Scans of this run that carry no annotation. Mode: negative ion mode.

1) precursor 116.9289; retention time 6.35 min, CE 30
mass_to_charge = [99.9260, 116.9289]
y = [213, 9999]

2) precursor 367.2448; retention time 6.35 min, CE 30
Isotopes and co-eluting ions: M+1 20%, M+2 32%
mass_to_charge = [231.0668, 283.0973, 298.1206]
y = [6841, 6529, 9999]

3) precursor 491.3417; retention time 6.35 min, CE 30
mass_to_charge = [433.2643, 434.2661]
y = [9999, 1166]

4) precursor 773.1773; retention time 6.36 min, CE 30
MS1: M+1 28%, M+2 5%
mass_to_charge = [196.8959, 281.2493, 282.2516, 283.2647, 309.2800, 367.0580, 387.0607, 407.0693, 427.0760, 447.0825, 467.0902, 487.0961, 507.1012, 527.1088, 547.1158, 567.1212, 587.1266, 641.0034]
y = [841, 9999, 1172, 2325, 975, 810, 1299, 1778, 3093, 3379, 3757, 4467, 3769, 2837, 1496, 4936, 2600, 787]

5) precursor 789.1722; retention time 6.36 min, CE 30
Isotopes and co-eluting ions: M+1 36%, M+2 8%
mass_to_charge = [103.0405, 116.9291, 152.9963, 281.2498, 283.2640, 357.0333, 379.0389, 399.0430, 419.0500, 439.0535, 463.0777, 483.0874, 503.0929, 523.0980, 543.1075, 563.1108, 583.1157, 603.1205]
y = [3398, 4409, 1996, 3139, 6313, 1672, 2622, 4943, 2893, 1937, 2949, 3938, 4326, 3940, 2439, 5585, 9999, 5400]

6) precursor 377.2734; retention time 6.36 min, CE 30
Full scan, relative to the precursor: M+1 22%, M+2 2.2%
mass_to_charge = [64.9356, 211.4654]
y = [9999, 7260]

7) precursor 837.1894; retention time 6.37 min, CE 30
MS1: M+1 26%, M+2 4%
mass_to_charge = [391.0520, 411.0619, 431.0688, 451.0766, 471.0828, 491.0891, 511.0971, 512.1019, 531.1025, 532.1042, 551.1094, 571.1165, 591.1226, 611.1280, 612.1305, 631.1348, 632.1373, 651.1447]
y = [1521, 1734, 3125, 5800, 7592, 7773, 8305, 1411, 9018, 1055, 7436, 4179, 3361, 9999, 890, 7319, 909, 1933]

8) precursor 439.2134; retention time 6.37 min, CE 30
mass_to_charge = [88.0747, 269.0352, 270.0373, 271.0310, 271.0628, 303.0881, 342.1508, 343.1534, 370.1458, 407.1913, 439.2167]
y = [288, 1528, 370, 383, 2690, 2622, 1226, 302, 820, 1457, 9999]

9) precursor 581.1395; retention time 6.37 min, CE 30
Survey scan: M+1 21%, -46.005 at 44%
mass_to_charge = [61.9886, 78.9594, 100.9339, 116.9289, 141.9606, 152.9961, 283.2654, 295.0563, 335.0739, 355.0750, 375.0848, 395.0901, 407.2365, 408.2192, 415.0970, 435.1029, 534.1376, 535.1384]
y = [2171, 4035, 1686, 7299, 2353, 9999, 3452, 1857, 2336, 5815, 3430, 2109, 1784, 1538, 2032, 1919, 2311, 4948]

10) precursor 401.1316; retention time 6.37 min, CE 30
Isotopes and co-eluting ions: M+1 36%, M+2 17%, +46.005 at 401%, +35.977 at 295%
mass_to_charge = [251.0244, 269.0345, 270.0354]
y = [529, 9999, 654]

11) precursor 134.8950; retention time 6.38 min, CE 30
mass_to_charge = [134.8683, 134.8951, 134.9160, 134.9223, 134.9399]
y = [285, 9999, 51, 67, 64]

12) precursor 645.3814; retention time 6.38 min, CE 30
mass_to_charge = [319.0536, 338.1174, 359.0691, 379.0739, 381.2092, 399.0835, 407.1892, 419.0879, 425.1993, 479.1096, 513.1686, 576.3144, 627.5204, 645.3823]
y = [116, 314, 234, 144, 251, 458, 521, 247, 314, 336, 197, 221, 380, 9999]

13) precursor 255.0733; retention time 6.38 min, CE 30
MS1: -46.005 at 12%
mass_to_charge = [71.5739, 89.6440, 123.1182, 129.7639]
y = [8408, 8429, 8592, 9999]

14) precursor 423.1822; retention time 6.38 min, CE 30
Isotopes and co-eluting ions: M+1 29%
mass_to_charge = [125.9141, 152.9964, 241.2166, 272.0669, 379.1915, 423.1798]
y = [237, 369, 549, 301, 480, 9999]

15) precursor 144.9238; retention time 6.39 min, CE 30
mass_to_charge = [89.9843, 100.9340, 144.9236]
y = [327, 9999, 435]

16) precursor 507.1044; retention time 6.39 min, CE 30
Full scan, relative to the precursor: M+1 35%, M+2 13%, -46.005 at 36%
mass_to_charge = [149.1980, 205.0866, 256.8476, 312.6669, 329.0027, 345.7815, 347.0116, 391.3764, 443.0865, 461.0992, 462.0981]
y = [209, 225, 229, 227, 526, 249, 363, 258, 244, 9999, 1947]

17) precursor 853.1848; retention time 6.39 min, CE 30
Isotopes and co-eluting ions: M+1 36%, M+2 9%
mass_to_charge = [103.0403, 134.8954, 225.0086, 381.0363, 401.0428, 403.0379, 423.0419, 443.0500, 483.0597, 507.0853, 527.0928, 547.0983, 567.1010, 587.1132, 607.1173, 627.1215, 628.1228, 647.1354]
y = [2841, 2307, 2388, 2549, 3581, 3761, 4618, 3438, 2123, 3614, 5024, 5509, 4113, 4594, 5683, 9999, 2044, 8197]

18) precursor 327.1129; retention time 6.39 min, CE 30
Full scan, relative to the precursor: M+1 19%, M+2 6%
mass_to_charge = [77.0183, 282.9967, 311.0284]
y = [3948, 4510, 9999]

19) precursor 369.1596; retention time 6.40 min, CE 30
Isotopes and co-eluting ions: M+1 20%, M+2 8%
mass_to_charge = [75.0091, 165.9915, 168.9897, 270.0537, 285.0777, 285.1157, 286.0827, 323.1565, 323.3329]
y = [636, 427, 888, 6144, 9999, 640, 665, 736, 6991]

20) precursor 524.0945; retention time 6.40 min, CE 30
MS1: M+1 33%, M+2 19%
mass_to_charge = [61.9885, 116.9288, 390.9706, 391.2352, 392.2376, 469.2117, 505.3239]
y = [6635, 1202, 291, 9999, 2915, 367, 290]

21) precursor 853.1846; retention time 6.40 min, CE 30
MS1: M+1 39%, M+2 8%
mass_to_charge = [103.0406, 225.0084, 283.2654, 303.2354, 423.0442, 443.0458, 507.0880, 508.0906, 527.0916, 528.0952, 547.1002, 548.1048, 567.1063, 568.1090, 607.1195, 627.1263, 628.1307, 647.1281]
y = [6097, 5177, 6621, 9999, 4593, 4582, 3957, 3761, 3684, 4830, 5453, 5106, 3662, 4579, 3862, 8045, 6577, 3856]

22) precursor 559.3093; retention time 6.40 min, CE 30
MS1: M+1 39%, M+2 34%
mass_to_charge = [68.8973, 73.0882, 92.9345, 277.2189, 313.1129, 380.2947, 391.2372, 462.9527]
y = [3435, 3091, 3303, 3838, 4177, 4194, 9999, 3242]

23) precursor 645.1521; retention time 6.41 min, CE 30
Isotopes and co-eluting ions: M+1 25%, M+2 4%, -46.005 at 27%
mass_to_charge = [255.2344, 271.0620, 338.1161, 339.0627, 359.0694, 379.0770, 381.2084, 399.0821, 407.1869, 419.0916, 425.1976, 439.0967, 459.1034, 479.1083, 512.1686, 513.1694, 576.3110, 627.5244]
y = [1926, 2167, 4353, 1970, 3121, 2463, 5059, 6434, 9999, 5078, 6605, 2647, 2624, 3677, 6333, 2879, 4650, 6228]

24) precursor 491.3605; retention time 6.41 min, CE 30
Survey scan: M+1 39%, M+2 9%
mass_to_charge = [433.2643, 434.2665]
y = [9999, 1393]

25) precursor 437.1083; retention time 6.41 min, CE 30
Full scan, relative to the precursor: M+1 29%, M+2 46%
mass_to_charge = [58.0865, 71.9025, 128.0686, 152.9969, 269.0336, 270.0341, 299.8526, 418.8286]
y = [1232, 1645, 1321, 5146, 9999, 1716, 1532, 1577]

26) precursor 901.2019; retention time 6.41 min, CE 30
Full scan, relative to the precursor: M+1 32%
mass_to_charge = [116.9291, 435.0640, 455.0670, 475.0749, 495.0827, 515.0887, 535.0959, 555.1025, 556.1073, 575.1083, 595.1151, 596.1174, 615.1198, 635.1279, 655.1336, 675.1385, 695.1459, 842.5397]
y = [1199, 1628, 2920, 4697, 6288, 7485, 9999, 8617, 1156, 8529, 6557, 1110, 5707, 3996, 6586, 8061, 3200, 1113]

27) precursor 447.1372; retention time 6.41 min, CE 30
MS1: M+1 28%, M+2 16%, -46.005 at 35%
mass_to_charge = [269.0345, 270.0362, 401.1339]
y = [9999, 640, 359]

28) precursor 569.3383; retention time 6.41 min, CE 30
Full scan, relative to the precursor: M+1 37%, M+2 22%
mass_to_charge = [391.2351, 392.2387, 505.3224, 523.3370]
y = [9999, 1268, 300, 447]

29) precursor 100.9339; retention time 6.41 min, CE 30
mass_to_charge = [73.0299, 100.9339]
y = [132, 9999]

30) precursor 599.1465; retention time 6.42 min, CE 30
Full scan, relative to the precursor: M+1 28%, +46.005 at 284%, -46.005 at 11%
mass_to_charge = [230.9899, 313.0699, 433.1056, 539.1830]
y = [6375, 6658, 9999, 6018]

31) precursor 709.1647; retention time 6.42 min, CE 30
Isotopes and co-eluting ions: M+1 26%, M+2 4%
mass_to_charge = [241.2176, 242.2214, 255.2334, 256.2382, 343.0563, 363.0638, 383.0692, 388.9685, 389.9694, 403.0768, 423.0823, 443.0873, 463.0948, 483.1044, 503.1100, 523.1165, 541.2531, 583.2966]
y = [3071, 2832, 2403, 1698, 1794, 2082, 3432, 4077, 1938, 5976, 6074, 7807, 9999, 6196, 3928, 6816, 3501, 3474]

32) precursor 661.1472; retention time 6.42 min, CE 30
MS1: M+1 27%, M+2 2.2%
mass_to_charge = [70.9780, 202.2506, 241.2178, 255.2363, 289.0278, 309.0350, 321.2407, 331.0403, 349.0493, 369.0564, 389.0591, 407.1871, 425.1942, 511.1683, 577.2879]
y = [1840, 1932, 2990, 2629, 2027, 2190, 1873, 2094, 3471, 2644, 2529, 4434, 2261, 9999, 2917]

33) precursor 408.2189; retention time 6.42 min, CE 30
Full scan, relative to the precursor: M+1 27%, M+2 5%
mass_to_charge = [171.9400, 229.0382, 272.0937, 273.0760, 284.1422, 296.1332, 303.2395, 310.1484, 311.1568, 312.1396, 324.1288, 338.1161, 338.1610, 339.1550, 340.1313, 391.1752, 391.2345, 408.2203]
y = [133, 135, 1842, 977, 283, 155, 135, 184, 743, 501, 126, 397, 431, 604, 685, 218, 1588, 9999]

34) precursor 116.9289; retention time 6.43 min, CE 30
mass_to_charge = [99.9260, 116.9289]
y = [217, 9999]

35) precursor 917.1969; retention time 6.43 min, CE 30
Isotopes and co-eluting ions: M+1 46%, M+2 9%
mass_to_charge = [103.0406, 116.9290, 425.0417, 427.0396, 447.0447, 467.0481, 487.0571, 511.0797, 531.0870, 551.0923, 571.0989, 591.1044, 611.1119, 631.1184, 651.1203, 671.1301, 691.1377, 711.1415]
y = [3115, 3137, 3427, 2749, 4233, 5043, 3391, 2993, 3808, 6464, 6371, 8354, 5883, 3589, 5288, 9999, 9516, 3657]

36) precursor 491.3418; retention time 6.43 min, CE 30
mass_to_charge = [433.2643, 434.2664]
y = [9999, 1565]

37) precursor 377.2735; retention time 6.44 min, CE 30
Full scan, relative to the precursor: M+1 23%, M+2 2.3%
mass_to_charge = [81.6767, 228.0518]
y = [9999, 8691]

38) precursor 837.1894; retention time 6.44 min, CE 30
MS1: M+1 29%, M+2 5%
mass_to_charge = [241.0121, 391.0542, 411.0612, 431.0714, 451.0756, 471.0833, 491.0891, 511.0956, 531.1036, 551.1093, 552.1089, 571.1143, 591.1207, 611.1312, 631.1354, 632.1353, 651.1405, 786.6595]
y = [1064, 1058, 2054, 3266, 4428, 6845, 7377, 7900, 9535, 9999, 1069, 7162, 4560, 5405, 6000, 1134, 2043, 1041]

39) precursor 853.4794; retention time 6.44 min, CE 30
mass_to_charge = [134.8948, 164.9868, 206.9958, 225.0081, 423.0435, 527.0867, 547.0990, 559.2606, 560.2651, 567.1055, 575.2547, 627.1187, 647.1349, 667.1339, 755.3985, 783.4023, 784.4081, 853.4794]
y = [86, 104, 92, 1116, 93, 84, 77, 306, 76, 126, 306, 136, 87, 69, 80, 79, 79, 9999]

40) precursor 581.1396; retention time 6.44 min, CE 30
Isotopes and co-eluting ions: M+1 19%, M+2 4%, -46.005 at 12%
mass_to_charge = [61.9887, 78.9597, 100.9339, 116.9290, 141.9607, 152.9959, 255.2310, 283.2664, 295.2647, 315.0649, 355.0772, 375.0836, 388.9073, 395.0891, 503.1838, 534.1410, 535.1399, 544.2139]
y = [4018, 3003, 2480, 9999, 2807, 8378, 1985, 4355, 2088, 2534, 4045, 4487, 1972, 2805, 1922, 5273, 8617, 2091]

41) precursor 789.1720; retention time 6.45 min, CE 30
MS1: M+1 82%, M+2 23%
mass_to_charge = [116.9292, 152.9965, 205.0981, 266.2859, 279.2332, 281.2503, 283.2653, 419.2554, 523.0990, 583.1243]
y = [7011, 5170, 1691, 1521, 2035, 4096, 9999, 2976, 1733, 2240]

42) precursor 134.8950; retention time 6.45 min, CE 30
mass_to_charge = [134.8686, 134.8951, 134.9160, 134.9223, 134.9398]
y = [248, 9999, 56, 70, 62]

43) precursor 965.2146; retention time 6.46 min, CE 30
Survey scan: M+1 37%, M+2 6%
mass_to_charge = [459.0606, 479.0680, 499.0759, 519.0827, 539.0881, 559.0958, 579.1015, 580.1035, 599.1086, 600.1122, 619.1142, 639.1208, 659.1274, 679.1331, 699.1393, 719.1464, 739.1532, 759.1609]
y = [1255, 1693, 2925, 4267, 5082, 6425, 8515, 1200, 9999, 1174, 9125, 7304, 5331, 3979, 4580, 6894, 4677, 1394]

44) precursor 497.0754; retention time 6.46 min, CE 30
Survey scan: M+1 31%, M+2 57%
mass_to_charge = [273.7440, 354.7763, 461.0988, 462.1033]
y = [1049, 1071, 9999, 1878]

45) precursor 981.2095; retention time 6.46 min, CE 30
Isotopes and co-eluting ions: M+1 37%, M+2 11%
mass_to_charge = [103.0402, 469.0507, 471.0413, 491.0520, 511.0602, 531.0593, 551.0594, 555.0923, 575.0907, 595.0953, 615.1011, 635.1080, 655.1172, 675.1169, 695.1328, 715.1426, 735.1376, 755.1496]
y = [2386, 3061, 2898, 3093, 4077, 2798, 2478, 4055, 5844, 7460, 9384, 9999, 4826, 4326, 2956, 9306, 7914, 4919]

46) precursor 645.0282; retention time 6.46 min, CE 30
mass_to_charge = [255.2340, 271.0614, 338.1167, 339.0619, 359.0676, 379.0765, 381.2089, 399.0824, 407.1872, 408.1934, 419.0900, 425.1978, 479.1119, 511.1689, 512.1707, 513.1700, 576.3117, 627.5193]
y = [1541, 2685, 6293, 1757, 2032, 1674, 3932, 4741, 9999, 1723, 3124, 5226, 2463, 2259, 4958, 3073, 4496, 6607]

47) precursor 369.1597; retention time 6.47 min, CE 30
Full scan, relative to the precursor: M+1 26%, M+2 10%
mass_to_charge = [168.9896, 209.0668, 253.0513, 254.0543, 271.0619, 323.1535, 323.3327]
y = [497, 242, 9999, 536, 592, 464, 3158]

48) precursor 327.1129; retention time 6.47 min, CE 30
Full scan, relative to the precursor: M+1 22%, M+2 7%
mass_to_charge = [120.9117, 182.8270, 269.9589, 311.0296]
y = [9375, 7611, 9264, 9999]

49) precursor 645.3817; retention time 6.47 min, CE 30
mass_to_charge = [129.1545, 255.2352, 338.1168, 359.0693, 381.2074, 382.2139, 399.0814, 407.1861, 425.1980, 510.6650, 513.1727, 576.3143, 627.5256, 645.3815]
y = [114, 119, 467, 157, 307, 129, 217, 624, 363, 125, 180, 301, 517, 9999]

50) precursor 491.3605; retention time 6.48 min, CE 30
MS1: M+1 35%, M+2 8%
mass_to_charge = [433.2643, 434.2662]
y = [9999, 1194]

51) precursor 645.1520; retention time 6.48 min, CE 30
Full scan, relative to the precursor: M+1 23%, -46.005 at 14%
mass_to_charge = [299.0511, 321.0692, 338.1207, 359.0668, 381.2095, 399.0833, 407.1854, 409.1997, 419.0897, 425.1995, 439.0892, 479.1105, 509.2541, 511.1663, 512.1740, 513.1624, 576.3122, 627.5212]
y = [1658, 1842, 4353, 1957, 4624, 3236, 9999, 1680, 3498, 5439, 2182, 2199, 2958, 2028, 4244, 2058, 5563, 6279]

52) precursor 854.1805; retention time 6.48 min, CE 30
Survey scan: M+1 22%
mass_to_charge = [114.1152, 134.8952, 204.2603, 225.0079, 283.2643, 286.7528, 303.2337, 547.0974]
y = [1749, 3228, 1836, 6263, 5664, 1933, 9999, 1954]

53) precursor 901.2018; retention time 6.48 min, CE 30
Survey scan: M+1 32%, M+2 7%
mass_to_charge = [455.0675, 475.0755, 495.0826, 515.0894, 535.0946, 555.1027, 575.1079, 595.1163, 615.1213, 635.1268, 655.1357, 675.1407, 695.1461, 734.5187, 735.5191, 863.5781, 864.5812, 865.5853]
y = [2448, 3923, 5288, 5829, 7802, 8134, 9550, 9999, 8485, 5165, 4011, 5126, 5078, 3205, 3940, 3376, 5053, 1572]

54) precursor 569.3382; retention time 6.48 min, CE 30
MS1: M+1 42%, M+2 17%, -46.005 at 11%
mass_to_charge = [283.2649, 391.2350, 392.2374, 505.3214, 523.3346]
y = [224, 9999, 1236, 242, 480]

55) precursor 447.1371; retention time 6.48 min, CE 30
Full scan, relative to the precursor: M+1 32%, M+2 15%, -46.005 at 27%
mass_to_charge = [269.0344, 270.0363, 310.6669, 367.1192, 401.1364]
y = [9999, 841, 452, 373, 420]

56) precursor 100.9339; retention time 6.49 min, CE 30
mass_to_charge = [59.0141, 73.0297, 100.9339]
y = [66, 164, 9999]

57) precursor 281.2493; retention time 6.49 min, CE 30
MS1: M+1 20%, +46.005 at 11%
mass_to_charge = [253.1769, 281.2493]
y = [190, 9999]

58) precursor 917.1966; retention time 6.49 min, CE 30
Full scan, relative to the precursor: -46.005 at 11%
mass_to_charge = [96.1826, 108.5661, 116.9292, 479.8028]
y = [2379, 2287, 9999, 2846]

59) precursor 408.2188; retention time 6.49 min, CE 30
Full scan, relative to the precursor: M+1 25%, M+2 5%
mass_to_charge = [229.0385, 241.2166, 269.1170, 272.0933, 273.0760, 284.1422, 296.1316, 310.1455, 311.1554, 312.1372, 324.1295, 338.1157, 338.1615, 339.1534, 340.1338, 381.2077, 391.2344, 408.2203]
y = [174, 129, 131, 1878, 1075, 468, 204, 196, 807, 312, 142, 252, 430, 693, 433, 206, 1348, 9999]

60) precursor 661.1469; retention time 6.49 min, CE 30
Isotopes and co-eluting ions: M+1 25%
mass_to_charge = [95.9616, 241.2174, 381.2072, 407.1870, 425.1985, 464.0461, 511.1695, 512.1783, 529.1780, 556.1896, 577.2834]
y = [1219, 1702, 1916, 3147, 2083, 1221, 9999, 2130, 1369, 1660, 1479]

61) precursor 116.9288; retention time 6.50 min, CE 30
mass_to_charge = [99.9261, 116.9289]
y = [201, 9999]

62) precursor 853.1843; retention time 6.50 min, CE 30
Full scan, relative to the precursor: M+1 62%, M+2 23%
mass_to_charge = [103.0403, 225.0080, 269.8640, 303.2329, 401.0380, 421.0457, 441.0564, 443.0522, 483.0620, 527.0901, 547.0990, 567.1016, 587.1121, 589.3860, 627.1233, 647.1226]
y = [3694, 9090, 3009, 3576, 3255, 3311, 3448, 3352, 3914, 5942, 9999, 8128, 6273, 3921, 6863, 5548]

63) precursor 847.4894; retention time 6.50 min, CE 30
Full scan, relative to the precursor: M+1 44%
mass_to_charge = [116.9286, 152.9977, 164.9862, 168.0437, 225.0080, 281.2476, 283.2640, 395.2211, 424.2138, 440.2072, 537.2747, 591.2495, 625.2565, 786.6567, 787.6647, 797.6546, 798.6620, 847.4905]
y = [94, 283, 89, 434, 898, 118, 81, 113, 116, 78, 183, 308, 127, 584, 191, 1116, 133, 9999]

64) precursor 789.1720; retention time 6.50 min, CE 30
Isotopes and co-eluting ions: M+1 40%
mass_to_charge = [116.9294, 126.1658, 143.0725, 171.1790, 255.2331, 281.2489, 283.2638, 284.2662, 455.4610]
y = [9999, 2954, 3081, 3342, 6899, 7392, 7543, 3818, 4091]

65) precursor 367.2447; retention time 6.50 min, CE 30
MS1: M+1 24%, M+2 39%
mass_to_charge = [217.8937, 231.0654, 264.1842, 298.1228]
y = [4452, 5519, 4150, 9999]

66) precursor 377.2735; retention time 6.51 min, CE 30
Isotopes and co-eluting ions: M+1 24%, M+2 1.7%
mass_to_charge = [51.5236, 71.3447, 83.9338, 109.8959, 117.8748, 145.3209, 146.7345]
y = [7441, 9999, 7758, 8100, 6991, 7817, 7875]

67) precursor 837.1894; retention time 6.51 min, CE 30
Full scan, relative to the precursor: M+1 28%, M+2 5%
mass_to_charge = [241.0129, 269.2496, 283.2613, 411.0606, 431.0675, 451.0760, 471.0840, 472.0843, 491.0896, 511.0977, 531.1029, 551.1085, 571.1148, 591.1208, 611.1285, 631.1360, 651.1382, 819.3164]
y = [1339, 934, 1081, 1226, 2182, 4470, 5795, 1050, 5790, 7675, 9428, 9999, 8759, 5805, 4853, 5746, 2737, 1017]

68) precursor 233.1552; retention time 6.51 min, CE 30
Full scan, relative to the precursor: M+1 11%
mass_to_charge = [59.8983, 233.1554]
y = [65, 9999]

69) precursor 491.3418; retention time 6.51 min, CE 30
mass_to_charge = [433.2643, 434.2664]
y = [9999, 1198]

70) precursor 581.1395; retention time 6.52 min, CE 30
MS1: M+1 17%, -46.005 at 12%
mass_to_charge = [61.9886, 78.9596, 116.9289, 152.9962, 196.8956, 255.2332, 283.2649, 295.2650, 315.0634, 328.1428, 335.0731, 355.0761, 375.0824, 397.2067, 495.0121, 534.1428, 535.1372, 536.1372]
y = [1846, 2029, 6640, 5815, 1463, 2272, 3254, 2578, 1965, 1283, 1701, 4995, 1716, 1544, 1257, 6406, 9999, 1588]

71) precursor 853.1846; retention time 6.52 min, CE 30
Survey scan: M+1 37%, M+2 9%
mass_to_charge = [283.2662, 303.2350, 377.1652, 377.2377, 401.0407, 406.3458, 441.0559, 490.4717, 527.0873, 528.0916, 547.1022, 548.1033, 567.1034, 568.0967, 587.1072]
y = [3767, 9999, 1958, 1908, 2885, 2166, 2578, 2270, 2500, 2580, 3650, 2551, 3342, 2430, 2566]

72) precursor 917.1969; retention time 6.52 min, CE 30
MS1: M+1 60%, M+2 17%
mass_to_charge = [103.0400, 116.9290, 445.0486, 465.0555, 467.0510, 551.0894, 571.1022, 572.0997, 591.1045, 592.1048, 611.1093, 612.1202, 631.1125, 632.1163, 651.1241, 671.1277, 672.1321, 691.1392]
y = [2018, 9999, 1803, 1776, 1642, 1997, 2646, 1996, 4748, 2118, 3603, 2146, 2484, 2627, 1982, 2042, 1597, 2340]

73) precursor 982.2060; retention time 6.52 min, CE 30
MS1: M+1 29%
mass_to_charge = [116.9282, 136.0512, 152.3016, 686.8966]
y = [9999, 7841, 7470, 9745]

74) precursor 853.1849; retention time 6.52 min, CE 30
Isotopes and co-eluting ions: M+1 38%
mass_to_charge = [283.2657, 303.2330, 401.0404, 421.0521, 461.0671, 527.0865, 567.1124, 568.1067, 587.1204]
y = [3178, 9999, 2361, 2563, 2448, 2910, 1904, 3069, 2418]

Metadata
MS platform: Thermo Orbitrap Exploris 120
Study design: Psychrophilic and thermophilic bacterial isolates from raw cow milk were re-inoculated into sterilized milk to profile their metabolites. The study asks how the two groups differ in metabolic signatures relevant to milk spoilage and safety. Each isolate has one run per ion mode.
Sample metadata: material: sterilized milk culture; group: thermophile; strain: isolate CR2; treatment: thermophilic isolate inoculated, 55 C for 48 hours; method: negative ion mode
Title: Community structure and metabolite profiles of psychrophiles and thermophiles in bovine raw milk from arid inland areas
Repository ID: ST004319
